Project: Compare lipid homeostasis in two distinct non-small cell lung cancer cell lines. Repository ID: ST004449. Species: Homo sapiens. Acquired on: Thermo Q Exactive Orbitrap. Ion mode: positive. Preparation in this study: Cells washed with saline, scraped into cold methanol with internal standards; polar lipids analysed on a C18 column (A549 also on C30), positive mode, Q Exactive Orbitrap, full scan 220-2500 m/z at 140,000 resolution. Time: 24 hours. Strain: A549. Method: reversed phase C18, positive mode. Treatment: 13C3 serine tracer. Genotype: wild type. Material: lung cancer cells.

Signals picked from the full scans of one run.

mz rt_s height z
594.7032 62 3.1e6 -
244.9539 63 6.7e7 1
280.0920 63 2.7e7 1
442.8743 63 1.3e7 1
220.9096 63 9.9e6 -
524.8775 63 8.0e6 1
606.8806 63 7.9e6 1
384.9155 63 7.8e6 -
584.8333 63 7.6e6 -
362.0949 63 7.6e6 1
420.8268 63 7.2e6 -
502.8300 63 7.2e6 -
642.7920 63 7.2e6 -
724.7950 63 6.8e6 -
222.9066 63 6.7e6 -
666.8365 63 6.3e6 1
560.7889 63 6.3e6 -
582.8362 63 6.0e6 -
256.8207 63 5.9e6 -
418.8297 63 5.9e6 -
806.7985 63 5.6e6 1
700.7507 63 5.5e6 -
664.8393 63 5.4e6 -
618.7476 63 5.3e6 -
500.8330 63 5.3e6 -
782.7537 63 5.0e6 -
386.9124 63 4.8e6 -
254.8236 63 4.7e6 -
478.7856 63 4.6e6 -
644.7888 63 4.5e6 -
702.7477 63 4.3e6 -
726.7922 63 4.3e6 -
640.7951 63 4.2e6 -
558.7918 63 4.0e6 -
562.7856 63 4.0e6 -
620.7445 63 4.0e6 -
784.7512 63 3.9e6 -
278.8681 63 3.7e6 -
758.7091 63 3.7e6 -
536.7443 63 3.7e6 -
280.8650 63 3.7e6 -
219.0266 63 3.7e6 -
842.7096 63 3.7e6 -
722.7982 63 3.6e6 -
864.7570 63 3.6e6 -
586.8303 63 3.5e6 -
446.8682 63 3.5e6 -
302.9123 63 3.5e6 -
422.8237 63 3.5e6 -
760.7068 63 3.5e6 -
840.7124 63 3.4e6 -
504.8271 63 3.4e6 -
236.8835 63 3.3e6 -
676.7065 63 3.3e6 -
371.0202 63 3.2e6 -
818.6656 63 3.2e6 -
804.8013 63 3.1e6 -
678.7034 63 3.1e6 -
396.7823 63 3.0e6 -
460.8452 63 3.0e6 -
362.8681 63 2.9e6 -
466.9187 64 1.9e7 1
355.0462 64 9.0e6 -
601.0557 64 7.2e6 1
748.8396 64 6.8e6 1
519.0526 64 5.3e6 1
746.8425 64 4.9e6 1
580.0011 64 4.6e6 -
828.8455 64 4.0e6 1
484.8897 64 3.1e6 -
298.0248 64 3.1e6 -
260.9279 65 1.9e7 1
548.9219 65 1.2e7 1
770.8869 65 7.0e6 1
688.8838 65 6.6e6 1
830.8431 65 5.1e6 1
482.8926 65 4.6e6 -
299.0088 65 4.5e6 -
333.9917 65 4.3e6 -
326.9569 65 4.0e6 -
1007.0275 65 3.7e6 -
490.9632 66 4.0e7 1
572.9662 66 2.6e7 1
408.9600 66 2.2e7 1
794.9313 66 1.2e7 1
630.9250 66 1.1e7 1
712.9282 66 1.1e7 1
876.9345 66 5.9e6 1
424.9338 66 5.8e6 -
852.8901 66 4.8e6 1
276.9017 66 3.4e6 -
925.0237 66 3.3e6 1
326.0561 66 3.1e6 -
728.9008 66 2.9e6 -
268.9982 66 1.5e8 1
515.0076 66 1.1e8 1
433.0044 66 7.1e7 1
597.0107 66 5.0e7 1
679.0137 66 2.6e7 1
654.9693 66 1.8e7 1
351.0012 66 1.7e7 1
736.9724 66 1.5e7 1
761.0169 66 1.4e7 1
818.9758 66 1.3e7 1
843.0203 66 1.1e7 1
506.9373 66 1.0e7 1
340.0717 66 6.9e6 1
588.9400 66 6.2e6 1
900.9789 66 5.4e6 1
670.9422 66 3.9e6 -
752.9445 66 3.4e6 -
284.9722 67 3.0e7 1
530.9817 67 2.3e7 1
448.9783 67 1.7e7 1
612.9844 67 1.0e7 1
366.9751 67 5.7e6 1
694.9862 67 5.6e6 -
776.9892 67 3.1e6 1
300.9460 67 3.1e6 -
202.9693 67 3.0e6 -
546.9554 67 3.0e6 -
374.0366 68 6.2e6 1
376.0433 68 5.4e6 1
226.9878 69 7.4e6 1
531.0020 69 5.0e6 1
354.0613 69 3.5e6 1
556.0494 69 3.2e6 1
538.9686 69 3.0e6 1
474.0462 70 4.2e6 1
292.9593 70 3.8e6 -
352.0547 70 3.7e6 -
330.0728 71 5.6e6 1
310.0400 71 4.9e6 1
332.0794 71 5.0e6 1
228.0372 73 4.2e6 1
308.0910 74 3.4e6 1
310.0977 74 3.2e6 1
206.0556 75 5.4e6 1
331.2047 245 4.5e6 1
282.2037 271 4.3e6 1
376.2590 282 9.2e6 1
327.0078 299 4.0e6 1
337.1041 306 2.6e7 1
315.1222 306 5.0e6 1
430.8877 336 1.8e7 1
452.8695 336 1.0e7 1
428.8909 336 9.0e6 1
304.2993 336 8.3e6 1
434.8814 336 6.1e6 1
450.8725 336 5.1e6 1
456.8634 337 3.4e6 -
357.1466 342 5.1e6 1
365.1349 344 4.5e6 1
288.2530 345 4.6e6 1
310.2348 346 5.7e6 1
399.2501 358 6.4e6 1
267.1716 359 4.5e6 1
200.2007 361 8.4e6 1
371.1621 361 5.3e6 1
301.1405 362 1.6e7 1
279.1587 362 1.0e7 1
205.0858 362 3.7e6 1
256.2996 363 4.6e6 1
332.3307 377 1.4e7 -
333.3340 378 3.4e6 1
385.1780 381 3.3e6 1
524.2745 397 4.1e6 1
502.2925 397 1.3e7 1
330.2455 405 6.5e6 1
496.3391 407 7.9e6 1
530.2871 407 5.9e6 1
289.3225 408 3.2e7 1
329.3149 408 1.9e7 1
307.3330 408 1.2e7 1
228.2320 413 3.2e6 1
496.3391 419 6.5e7 1
518.3209 419 2.3e7 1
522.3546 421 4.8e6 1
315.1738 425 1.8e7 1
337.1556 425 1.2e7 1
480.3079 427 3.9e6 1
360.3620 428 4.6e6 1
522.3553 434 1.6e7 1
544.3371 434 4.9e6 1
301.2109 440 1.6e7 1
650.4390 440 5.3e6 1
438.2978 453 3.2e6 1
524.3710 462 5.6e6 1
637.3041 471 2.9e8 1
654.3304 471 8.7e7 1
659.2854 471 7.3e7 1
696.3520 471 1.0e7 1
675.2595 471 7.1e6 1
656.8080 471 5.0e6 2
741.2886 471 4.5e6 1
581.2412 471 3.6e6 1
659.7871 471 3.1e6 1
256.2628 473 2.1e7 1
524.3702 476 7.2e7 1
546.3520 476 2.4e7 1
